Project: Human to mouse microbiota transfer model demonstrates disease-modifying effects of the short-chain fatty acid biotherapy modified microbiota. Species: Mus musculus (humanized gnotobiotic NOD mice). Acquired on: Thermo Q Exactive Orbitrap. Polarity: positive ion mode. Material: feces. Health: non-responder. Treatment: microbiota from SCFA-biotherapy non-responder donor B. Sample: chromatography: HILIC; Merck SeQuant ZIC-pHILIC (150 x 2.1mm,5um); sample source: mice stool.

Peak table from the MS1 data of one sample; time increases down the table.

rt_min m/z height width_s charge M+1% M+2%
3.33 479.373 2.1e6 22 - - -
3.33 460.347 1.8e6 17 - - -
3.33 151.076 1.8e6 33 - - -
3.33 417.337 1.7e6 29 - - -
3.33 409.331 1.6e6 23 - - -
3.33 435.348 1.4e6 58 - - -
3.33 413.342 1.3e6 23 - - -
3.33 449.364 1.2e6 24 - - -
3.33 397.348 1.2e6 20 - - -
3.33 411.327 1.1e6 24 - - -
3.35 427.358 5.4e6 55 1 31 -
3.35 459.348 2.7e6 59 - - -
3.35 760.584 2.6e6 22 - - -
3.35 165.091 2.1e6 29 - - -
3.35 427.322 1.8e6 40 - - -
3.36 411.363 3.6e6 50 - - -
3.36 469.294 3.2e6 29 - - -
3.36 431.353 2.7e6 32 - - -
3.36 339.289 2.0e6 34 - - -
3.36 480.406 1.8e6 26 - - -
3.36 432.355 1.3e6 27 - - -
3.36 429.339 1.1e6 22 - - -
3.38 493.293 2.2e6 31 - - -
3.38 379.285 2.1e6 14 - - -
3.38 461.363 2.0e6 39 - - -
3.38 383.332 1.4e6 58 - - -
3.38 391.322 1.3e6 74 - - -
3.38 418.296 1.2e6 14 - - -
3.39 403.285 5.2e6 34 - - -
3.39 733.576 2.5e6 21 - - -
3.39 462.362 1.8e6 19 - - -
3.39 447.383 1.5e6 55 1 39 -
3.39 363.273 1.4e6 32 - - -
3.39 710.576 1.4e6 26 - - -
3.39 349.274 1.3e6 31 - - -
3.39 313.275 1.3e6 23 - - -
3.39 480.374 1.3e6 17 - - -
3.41 396.312 3.3e6 74 - - -
3.41 496.312 2.0e6 19 - - -
3.41 411.195 1.7e6 20 - - -
3.41 452.374 1.7e6 58 - - -
3.41 425.342 1.6e6 84 - - -
3.41 732.558 1.6e6 29 - - -
3.41 425.267 1.4e6 14 - - -
3.41 591.464 1.1e6 9 - - -
3.42 394.294 4.1e6 71 - - -
3.42 485.289 2.6e6 25 - - -
3.42 511.304 2.0e6 24 - - -
3.42 595.495 1.4e6 9 - - -
3.42 567.320 1.2e6 25 - - -
3.44 362.270 5.9e6 24 - - -
3.44 245.227 3.7e6 19 1 20 -
3.44 231.138 3.1e6 19 - - -
3.44 455.279 2.9e6 26 - - -
3.44 199.170 2.5e6 33 - - -
3.44 181.159 1.9e6 20 - - -
3.44 467.277 1.7e6 21 - - -
3.44 345.243 1.6e6 48 - - -
3.44 380.189 1.4e6 23 - - -
3.44 477.358 1.2e6 61 - - -
3.44 445.334 1.2e6 43 - - -
3.45 304.249 5.3e6 70 - - -
3.45 389.309 3.1e6 47 - - -
3.45 265.253 3.0e6 20 - - -
3.45 329.250 2.7e6 25 - - -
3.45 338.277 2.5e6 26 - - -
3.45 301.275 2.2e6 20 - - -
3.45 573.402 2.0e6 24 - - -
3.45 376.258 1.5e6 32 - - -
3.45 559.388 1.4e6 17 - - -
3.45 397.313 1.3e6 35 - - -
3.45 365.269 1.3e6 30 - - -
3.45 375.253 1.3e6 52 - - -
3.45 191.107 1.2e6 50 - - -
3.45 478.356 1.2e6 36 - - -
3.45 470.296 1.2e6 21 - - -
3.45 958.646 1.1e6 26 - - -
3.47 378.267 3.0e6 25 - - -
3.47 423.328 1.8e6 40 - - -
3.47 537.285 1.7e6 51 - - -
3.47 395.298 1.3e6 57 - - -
3.48 315.272 4.3e6 24 - - -
3.48 219.175 4.3e6 24 1 18 -
3.48 695.308 2.9e6 56 - - -
3.48 443.353 2.2e6 54 - - -
3.48 836.659 1.6e6 37 1 53 -
3.48 525.310 1.6e6 35 - - -
3.48 163.148 1.4e6 29 - - -
3.48 317.210 1.4e6 55 - - -
3.48 364.285 1.3e6 25 - - -
3.48 642.496 1.2e6 23 - - -
3.48 414.322 1.1e6 24 - - -
3.50 394.169 3.9e6 16 1 27 -
3.50 475.342 1.3e6 44 - - -
3.51 386.291 4.3e6 53 1 31 -
3.51 343.228 2.2e6 31 - - -
3.51 380.280 1.7e6 16 - - -
3.51 393.262 1.4e6 27 - - -
3.51 392.282 1.2e6 25 - - -
3.51 597.528 1.1e6 15 - - -
3.53 415.212 3.5e6 51 - - -
3.53 288.254 2.8e6 14 - - -
3.53 326.306 2.4e6 61 - - -
3.53 319.226 2.0e6 22 - - -
3.53 746.466 1.3e6 30 - - -
3.53 325.238 1.3e6 25 - - -
3.53 533.006 1.2e6 5 - - -
3.55 597.329 4.6e6 25 - - -
3.55 294.215 2.1e6 28 - - -
3.55 569.336 2.0e6 11 - - -
3.55 394.261 1.7e6 41 - - -
3.55 660.505 1.4e6 35 - - -
3.55 696.311 1.3e6 65 - - -
3.56 311.222 5.5e6 51 1 20 -
3.56 271.227 3.8e6 16 - - -
3.56 321.243 2.7e6 73 - - -
3.56 282.252 2.4e6 31 - - -
3.56 259.206 2.1e6 22 - - -
3.56 335.258 1.7e6 42 - - -
3.56 380.153 1.2e6 19 - - -
3.56 298.274 1.2e6 40 - - -
3.56 119.086 1.1e6 80 - - -
3.58 371.279 5.4e6 61 - - -
3.58 526.316 3.9e6 25 1 33 -
3.58 488.276 3.1e6 23 1 31 -
3.58 275.201 2.9e6 57 - - -
3.58 301.217 2.0e6 19 - - -
3.58 431.314 1.4e6 44 - - -
3.58 363.253 1.2e6 25 - - -
3.59 398.200 5.6e6 14 - - -
3.59 328.250 5.3e6 22 - - -
3.59 413.211 4.3e6 15 1 22 -
3.59 598.333 1.9e6 22 - - -
3.59 367.248 1.8e6 51 - - -
3.59 361.238 1.6e6 68 - - -
3.59 533.341 1.3e6 39 - - -
3.61 322.275 1.5e6 63 - - -
3.61 379.176 1.4e6 11 - - -
3.61 118.065 1.3e6 81 - - -
3.61 724.953 1.2e6 17 - - -
3.61 296.259 1.2e6 49 - - -
3.62 335.197 1.8e6 14 - - -
3.62 255.232 1.6e6 12 - - -
3.62 237.185 1.5e6 25 - - -
3.62 680.423 1.2e6 15 - - -
3.64 384.185 2.1e6 14 - - -
3.64 109.101 2.0e6 61 - - -
3.64 441.337 1.9e6 49 - - -
3.64 547.352 1.6e6 19 - - -
3.64 416.216 1.4e6 68 - - -
3.64 592.374 1.2e6 28 - - -
3.65 378.174 5.1e6 18 - - -
3.65 369.264 4.6e6 58 - - -
3.65 337.237 3.9e6 22 1 22 -
3.65 545.335 2.3e6 33 1 47 -
3.65 173.118 1.7e6 43 - - -
3.65 443.319 1.5e6 50 - - -
3.65 543.283 1.5e6 15 - - -
3.65 436.307 1.4e6 28 - - -
3.65 614.386 1.3e6 44 - - -
3.65 402.286 1.2e6 57 - - -
3.65 161.133 1.1e6 32 - - -
3.65 347.260 1.1e6 37 - - -
3.65 349.238 1.1e6 37 - - -
3.67 261.222 5.6e6 25 1 20 -
3.67 404.303 2.6e6 31 - - -
3.67 399.197 2.1e6 17 - - -
3.67 123.117 2.0e6 24 - - -
3.67 155.107 1.8e6 23 - - -
3.67 223.170 1.7e6 27 - - -
3.67 282.280 1.6e6 69 - - -
3.67 615.340 1.4e6 36 - - -
3.67 746.967 1.2e6 18 - - -
3.67 249.185 1.1e6 61 - - -
3.67 418.167 1.1e6 13 - - -
3.67 351.232 1.1e6 11 - - -
3.68 277.181 2.5e6 16 - - -
3.68 405.302 1.6e6 33 - - -
3.68 179.144 1.5e6 53 - - -
3.68 514.292 1.5e6 21 - - -
3.68 149.024 1.5e6 63 - - -
3.68 95.086 1.5e6 25 - - -
3.68 488.241 1.5e6 12 - - -
3.68 313.201 1.3e6 18 - - -
3.68 694.542 1.2e6 13 - - -
3.68 461.328 1.1e6 54 - - -
3.68 147.117 1.1e6 36 - - -
3.70 364.158 4.2e6 16 1 25 -
3.70 295.192 2.9e6 18 - - -
3.70 558.400 1.2e6 31 - - -
3.71 236.113 4.1e6 14 - - -
3.71 353.208 1.6e6 20 - - -
3.71 422.291 1.5e6 17 - - -
3.71 344.243 1.5e6 20 - - -
3.71 243.211 1.4e6 26 - - -
3.73 410.164 2.4e6 14 - - -
3.73 396.275 1.8e6 13 - - -
3.73 474.360 1.4e6 38 - - -
3.73 159.066 1.3e6 14 - - -
3.73 177.055 1.1e6 27 - - -
3.76 702.404 3.8e6 23 1 44 -
3.76 570.358 2.9e6 48 1 37 -
3.76 334.296 2.2e6 25 - - -
3.76 553.340 2.1e6 39 - - -
3.76 135.117 1.3e6 80 - - -
3.76 542.407 1.3e6 30 - - -
3.76 494.352 1.2e6 32 - - -
3.77 498.284 2.7e6 25 - - -
3.77 392.254 1.6e6 16 - - -
3.77 501.309 1.4e6 17 - - -
3.79 514.361 1.3e6 10 - - -
3.80 396.148 3.6e6 14 1 25 -
3.80 318.273 2.2e6 16 - - -
3.80 401.268 1.8e6 52 - - -
3.80 507.367 1.5e6 68 - - -
3.80 423.275 1.1e6 22 - - -
3.80 557.297 1.1e6 30 - - -
3.82 504.371 4.1e6 54 - - -
3.82 358.271 3.6e6 17 - - -
3.82 550.342 3.5e6 19 1 34 -
3.82 158.154 3.4e6 19 - - -
3.82 287.222 3.0e6 20 - - -
3.82 608.471 2.6e6 36 - - -
3.82 469.333 2.3e6 22 - - -
3.82 337.213 2.2e6 15 - - -
3.82 541.267 1.5e6 17 - - -
3.82 502.353 1.4e6 26 - - -
3.82 286.275 1.2e6 35 - - -
3.82 658.914 1.2e6 8 - - -
3.82 485.327 1.1e6 17 - - -
3.83 300.290 2.4e6 57 - - -
3.83 319.191 1.4e6 21 - - -
3.83 358.132 1.1e6 13 - - -
3.85 724.451 1.4e6 29 - - -
3.85 647.510 1.3e6 45 - - -
3.86 484.268 5.4e6 27 - - -
3.86 407.298 1.8e6 19 - - -
3.86 269.212 1.8e6 49 - - -
3.86 633.352 1.7e6 28 - - -
3.86 450.359 1.2e6 60 - - -
3.86 323.198 1.1e6 7 - - -
3.86 702.940 1.1e6 21 - - -
3.86 401.208 1.1e6 9 - - -
3.88 441.305 1.5e6 23 - - -
3.88 307.191 1.3e6 27 - - -
3.88 317.244 1.1e6 14 - - -
3.89 489.310 5.7e6 33 - - -
3.89 464.314 5.4e6 52 - - -
3.89 414.195 1.7e6 15 - - -
3.89 426.358 1.2e6 44 - - -
3.89 251.165 1.2e6 23 - - -
3.89 514.372 1.2e6 23 - - -
3.91 305.249 1.9e6 79 - - -
3.91 406.235 1.8e6 19 - - -
3.91 561.293 1.5e6 15 - - -
3.91 255.160 1.2e6 27 - - -
3.92 378.239 2.8e6 19 - - -
3.92 506.359 2.5e6 32 - - -
3.92 316.321 2.0e6 54 - - -
3.92 680.424 1.5e6 33 - - -
3.92 149.133 1.3e6 75 - - -
3.92 485.271 1.2e6 11 - - -
3.92 433.332 1.2e6 5 - - -
3.92 259.191 1.2e6 33 - - -
3.94 544.341 2.3e6 48 - - -
3.94 151.097 2.2e6 14 - - -
3.94 357.263 1.6e6 38 - - -
3.94 589.303 1.6e6 24 - - -
3.95 584.326 2.4e6 31 1 37 -
3.95 445.290 1.9e6 19 - - -
3.95 341.211 1.4e6 69 - - -
3.95 221.154 1.3e6 52 - - -
3.95 473.282 1.2e6 11 - - -
3.95 340.258 1.2e6 65 - - -
3.97 569.342 3.8e6 51 - - -
3.97 658.412 1.7e6 41 2 45 -
3.97 429.308 1.6e6 23 - - -
3.97 452.321 1.3e6 23 - - -
3.97 508.337 1.2e6 34 - - -
3.97 400.342 1.2e6 16 - - -
3.98 585.292 3.8e6 36 1 38 -
3.98 478.293 3.6e6 44 1 35 -
3.98 289.238 2.7e6 15 - - -
3.98 379.247 1.7e6 47 - - -
3.98 217.108 1.7e6 17 - - -
3.98 462.260 1.6e6 53 - - -
3.98 428.362 1.2e6 31 - - -
4.00 392.219 2.9e6 15 - - -
4.00 481.350 2.0e6 41 - - -
4.00 289.294 1.4e6 28 - - -
4.00 309.279 1.4e6 64 - - -
4.01 523.360 3.8e6 52 - - -
4.01 392.287 2.4e6 19 - - -
4.01 363.195 1.7e6 33 - - -
4.01 279.159 1.5e6 65 - - -
4.01 399.328 1.4e6 64 - - -
4.01 696.433 1.1e6 34 - - -
4.03 525.376 4.6e6 52 1 27 -
4.03 253.217 2.6e6 17 - - -
4.03 323.258 2.2e6 73 - - -
4.03 234.149 1.9e6 24 - - -
4.03 289.254 1.3e6 66 - - -
4.03 436.244 1.2e6 35 - - -
4.04 288.290 5.5e6 54 - - -
4.04 163.133 3.2e6 14 - - -
4.04 412.179 2.3e6 15 - - -
4.04 213.149 1.7e6 59 - - -
4.04 424.282 1.6e6 32 - - -
4.04 390.321 1.4e6 53 - - -
4.04 652.412 1.2e6 27 - - -
4.04 230.147 1.1e6 21 - - -
4.04 214.181 1.1e6 26 - - -
4.06 271.227 3.7e6 22 - - -
4.06 264.181 2.5e6 17 - - -
4.06 452.277 1.8e6 32 - - -
4.06 459.382 1.3e6 41 - - -
4.06 740.464 1.2e6 33 - - -
4.06 285.183 1.2e6 17 - - -
4.07 482.324 4.2e6 57 - - -
4.07 480.309 3.3e6 52 - - -
4.07 352.224 2.6e6 16 - - -
4.07 542.326 1.8e6 42 - - -
4.07 291.174 1.3e6 23 - - -
4.07 429.206 1.1e6 24 - - -
4.09 344.257 5.6e6 19 1 21 -
4.09 440.360 2.7e6 57 - - -
4.09 353.232 2.1e6 50 - - -
4.09 412.270 1.8e6 55 - - -
4.09 508.374 1.8e6 49 - - -
4.09 398.327 1.8e6 38 - - -
4.09 335.222 1.6e6 68 - - -
4.09 465.319 1.6e6 58 - - -
4.09 373.235 1.2e6 24 - - -
4.09 329.232 1.2e6 25 - - -
4.10 374.230 2.3e6 22 - - -
4.10 325.274 2.2e6 76 - - -
4.10 466.328 2.1e6 43 - - -
4.10 608.386 1.5e6 13 - - -
4.10 841.482 1.4e6 45 1 70 -
4.10 247.154 1.3e6 42 - - -
4.10 534.299 1.3e6 52 - - -
4.10 668.436 1.3e6 22 - - -
4.10 423.320 1.2e6 9 - - -
4.10 313.156 1.2e6 8 - - -
4.10 492.235 1.1e6 18 - - -
4.10 293.150 1.1e6 19 - - -
4.12 333.264 5.9e6 15 1 22 -
4.12 339.253 2.8e6 68 - - -
4.12 362.211 1.5e6 23 - - -
4.12 481.314 1.2e6 40 - - -
4.12 467.393 1.2e6 7 - - -
4.13 521.343 3.9e6 53 - - -
4.13 195.139 1.9e6 42 - - -
4.13 364.224 1.5e6 32 - - -
4.13 291.270 1.1e6 10 - - -
4.15 355.248 1.7e6 43 - - -
4.15 483.329 1.4e6 48 - - -
4.15 343.285 1.2e6 65 - - -
4.16 341.269 2.3e6 47 - - -
4.16 303.231 2.1e6 76 - - -
4.16 478.256 1.3e6 19 - - -
4.18 441.203 1.7e6 14 - - -
4.18 415.291 1.6e6 40 - - -
4.18 483.365 1.5e6 36 - - -
4.18 423.327 1.4e6 23 - - -
4.18 564.360 1.3e6 20 - - -
4.18 389.271 1.3e6 30 - - -
4.18 503.337 1.3e6 23 - - -
4.18 445.295 1.2e6 36 - - -
4.18 424.342 1.2e6 42 - - -
4.18 414.260 1.2e6 13 - - -
4.18 590.322 1.2e6 12 - - -
4.19 244.191 4.0e6 15 - - -
4.19 422.310 4.0e6 22 - - -
4.19 533.298 2.8e6 41 - - -
4.19 376.225 2.7e6 39 - - -
4.19 510.355 1.9e6 33 - - -
4.19 357.206 1.7e6 53 - - -
4.21 226.181 2.7e6 15 - - -
4.21 494.322 2.2e6 45 - - -
4.21 307.264 2.0e6 68 - - -
4.21 476.307 1.6e6 35 - - -
4.21 832.572 1.2e6 34 - - -
4.21 368.280 1.1e6 32 - - -
4.22 280.175 1.8e6 15 - - -
4.22 489.358 1.5e6 49 - - -
4.24 346.259 3.0e6 28 1 30 -
4.24 567.319 1.4e6 33 - - -
4.24 290.270 1.4e6 41 - - -
4.25 319.190 1.3e6 30 - - -
4.27 680.520 2.3e6 47 - - -
4.27 498.347 2.2e6 46 - - -
4.28 652.364 3.6e6 38 - - -
4.30 425.307 1.5e6 53 - - -
4.30 177.055 1.2e6 26 - - -
4.31 330.240 3.5e6 17 - - -
4.31 553.295 1.6e6 34 - - -
4.33 494.353 1.7e6 38 - - -
4.33 395.242 1.4e6 42 - - -
4.33 370.260 1.3e6 36 - - -
